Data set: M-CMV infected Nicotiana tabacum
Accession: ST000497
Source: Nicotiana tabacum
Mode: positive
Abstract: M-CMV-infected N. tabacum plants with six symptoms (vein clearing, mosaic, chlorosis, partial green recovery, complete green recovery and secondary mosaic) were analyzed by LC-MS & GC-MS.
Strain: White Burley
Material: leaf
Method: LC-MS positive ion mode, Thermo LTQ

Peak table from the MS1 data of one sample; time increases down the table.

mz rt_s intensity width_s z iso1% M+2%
781.7 310 2.4e4 13 - - -
710.3 310 1.8e4 3 - - -
696.3 310 1.6e4 3 - - -
621.5 310 1.2e4 11 - - -
677.6 310 4.8e4 3 1 47 24
275.3 310 2.1e4 3 - - -
383.5 310 1.6e4 4 - - -
491.6 310 1.4e4 6 - - -
773.8 310 1.4e4 3 - - -
695.4 310 1.4e4 6 - - -
912.8 310 1.3e4 13 - - -
274.4 310 1.3e4 4 - - -
514.4 310 1.3e4 2 - - -
905.4 310 1.2e4 6 - - -
563.5 310 1.1e4 4 - - -
811.9 310 1.0e4 8 - - -
794.9 310 9.9e3 3 - - -
699.5 311 3.9e4 2 - - -
802.7 311 2.8e4 8 1 60 -
413.4 311 2.2e4 16 - - -
766.9 311 1.7e4 3 - - -
216.2 311 1.6e4 9 - - -
728.6 311 1.5e4 2 - - -
404.3 311 1.3e4 3 - - -
481.2 311 1.2e4 5 - - -
547.5 311 1.1e4 6 - - -
427.4 311 1.1e4 3 - - -
780.7 311 4.0e4 12 - - -
387.3 311 3.9e4 2 - - -
409.4 311 3.3e4 2 - - -
411.3 311 1.2e4 3 - - -
732.2 311 1.2e4 3 - - -
996.7 311 1.0e4 5 - - -
332.3 312 5.0e4 2 - - -
469.5 312 4.7e4 2 1 36 -
229.3 312 1.6e4 4 - - -
465.3 312 1.5e4 5 - - -
310.2 312 4.7e4 2 - - -
294.3 312 4.5e4 2 - - -
489.5 312 4.1e4 3 - - -
368.5 312 3.5e4 2 - - -
484.3 312 2.5e4 1 1 50 -
575.5 312 1.6e4 4 - - -
697.9 312 1.4e4 2 - - -
228.2 312 1.4e4 8 - - -
515.5 312 1.3e4 4 - - -
878.8 312 1.1e4 3 - - -
942.8 312 1.0e4 4 - - -
370.2 313 5.5e4 3 - - -
289.3 313 3.8e4 3 - - -
263.3 313 3.3e4 1 - - -
249.3 313 3.0e4 3 - - -
407.4 313 2.9e4 5 - - -
371.3 313 2.7e4 3 - - -
882.1 313 2.2e4 4 - - -
265.3 313 1.8e4 3 - - -
260.2 313 1.8e4 4 - - -
174.2 313 1.5e4 3 - - -
782.8 313 1.4e4 14 - - -
408.5 313 1.3e4 5 - - -
266.3 313 1.3e4 6 - - -
259.2 313 1.2e4 4 - - -
283.3 313 1.1e4 21 - - -
762.7 313 1.0e4 10 - - -
317.4 313 5.0e4 2 - - -
675.6 313 2.0e4 2 - - -
308.4 313 1.4e4 6 - - -
726.5 313 1.3e4 5 - - -
979.5 313 1.1e4 4 - - -
986.8 313 1.0e4 5 - - -
501.4 314 6.1e4 2 1 40 15
374.2 314 5.1e4 2 - - -
327.3 314 4.1e4 4 - - -
352.2 314 3.2e4 3 - - -
379.4 314 3.1e4 4 - - -
354.4 314 2.6e4 3 - - -
794.7 314 1.7e4 4 1 49 -
993.0 314 1.2e4 3 - - -
727.3 314 4.8e4 3 1 56 -
376.2 314 3.3e4 3 - - -
373.5 314 2.1e4 3 - - -
889.7 314 1.1e4 6 - - -
497.5 314 1.1e4 3 - - -
363.4 314 2.6e4 2 - - -
362.4 314 2.3e4 4 - - -
700.6 314 2.2e4 4 - - -
987.9 314 1.2e4 3 1 62 -
954.2 314 1.0e4 2 - - -
330.3 315 4.9e4 5 - - -
645.5 315 4.6e4 1 - - -
667.4 315 4.5e4 3 - - -
738.5 315 3.8e4 12 - - -
375.3 315 3.6e4 5 - - -
397.3 315 2.7e4 3 1 35 -
644.8 315 2.3e4 2 - - -
383.4 315 1.6e4 5 - - -
909.2 315 1.5e4 6 - - -
437.5 315 1.4e4 2 - - -
684.3 315 1.3e4 13 - - -
607.7 315 1.3e4 6 - - -
595.6 315 1.2e4 4 - - -
406.3 315 1.2e4 8 - - -
343.4 315 4.2e4 3 - - -
677.7 315 2.3e4 2 - - -
623.6 315 1.6e4 20 - - -
624.7 315 1.3e4 3 - - -
680.2 315 1.2e4 4 - - -
425.4 315 1.2e4 8 - - -
917.8 315 1.0e4 3 - - -
293.4 315 2.6e4 2 - - -
880.8 315 2.2e4 3 - - -
720.9 315 1.4e4 5 - - -
536.3 315 1.3e4 21 - - -
761.7 315 1.1e4 5 - - -
603.6 315 1.0e4 3 - - -
729.6 316 5.7e4 2 1 37 19
478.3 316 4.0e4 2 1 27 -
483.5 316 3.0e4 2 - - -
236.3 316 2.8e4 2 - - -
662.1 316 2.7e4 3 - - -
307.3 316 2.5e4 3 - - -
698.4 316 2.4e4 5 - - -
724.3 316 2.3e4 3 1 47 -
882.5 316 2.2e4 3 - - -
226.5 316 1.4e4 4 - - -
799.7 316 1.3e4 5 - - -
930.2 316 1.2e4 6 - - -
608.7 316 1.1e4 4 1 62 -
451.5 316 1.1e4 8 - - -
929.2 316 1.0e4 7 - - -
856.7 316 1.0e4 2 - - -
666.3 316 5.8e4 2 - - -
306.3 316 2.8e4 2 - - -
739.5 316 2.3e4 11 - - -
971.2 316 1.2e4 4 1 48 -
184.3 316 1.1e4 6 - - -
628.4 316 1.1e4 7 - - -
673.5 317 3.9e4 2 1 34 -
665.9 317 2.3e4 4 - - -
909.9 317 2.3e4 8 - - -
976.6 317 1.1e4 5 1 95 -
958.0 317 1.0e4 4 - - -
549.7 317 1.0e4 2 - - -
675.3 317 2.2e4 2 - - -
890.0 317 1.7e4 3 - - -
491.5 317 1.5e4 2 - - -
492.6 317 1.4e4 5 - - -
634.5 317 1.4e4 3 - - -
767.7 317 1.0e4 4 - - -
359.6 318 5.2e4 3 - - -
389.5 318 2.4e4 2 - - -
706.8 318 1.9e4 8 - - -
526.7 318 5.4e4 2 1 44 24
750.9 318 1.5e4 3 - - -
270.3 318 1.2e4 22 - - -
334.3 318 5.9e4 2 - - -
95.4 318 3.4e4 4 - - -
269.3 318 3.1e4 2 - - -
881.3 318 2.0e4 1 - - -
596.3 318 1.4e4 4 - - -
508.5 318 1.4e4 4 - - -
160.3 318 1.2e4 6 - - -
865.9 318 1.2e4 8 1 65 -
918.3 318 1.0e4 7 - - -
743.6 319 4.1e4 2 1 43 -
327.4 319 2.9e4 5 - - -
531.6 319 1.8e4 3 - - -
221.3 319 1.7e4 4 - - -
921.0 319 1.2e4 4 - - -
867.8 319 9.9e3 3 - - -
220.3 319 4.5e4 2 - - -
581.1 319 4.3e4 3 - - -
574.4 319 3.8e4 3 - - -
556.4 319 1.9e4 2 - - -
618.4 319 1.4e4 2 - - -
576.8 319 1.1e4 2 - - -
294.5 319 3.2e4 3 - - -
149.0 319 3.0e4 3 - - -
523.8 319 2.1e4 3 - - -
441.1 319 1.8e4 3 - - -
617.4 319 1.3e4 4 - - -
905.3 319 1.3e4 5 - - -
497.6 319 1.1e4 6 - - -
714.1 319 1.1e4 4 - - -
293.3 320 4.2e4 3 - - -
369.0 320 2.4e4 2 - - -
687.4 320 2.4e4 1 1 48 -
602.8 320 1.1e4 4 - - -
296.2 320 5.0e4 3 - - -
572.5 320 2.7e4 3 - - -
571.5 320 1.7e4 2 - - -
691.0 320 1.0e4 6 - - -
334.3 321 3.8e4 2 - - -
880.1 321 2.2e4 2 - - -
639.3 321 2.1e4 5 - - -
776.9 321 1.8e4 2 - - -
276.2 321 1.3e4 10 - - -
567.5 321 1.1e4 3 - - -
990.7 321 1.0e4 8 - - -
459.7 321 1.7e4 1 - - -
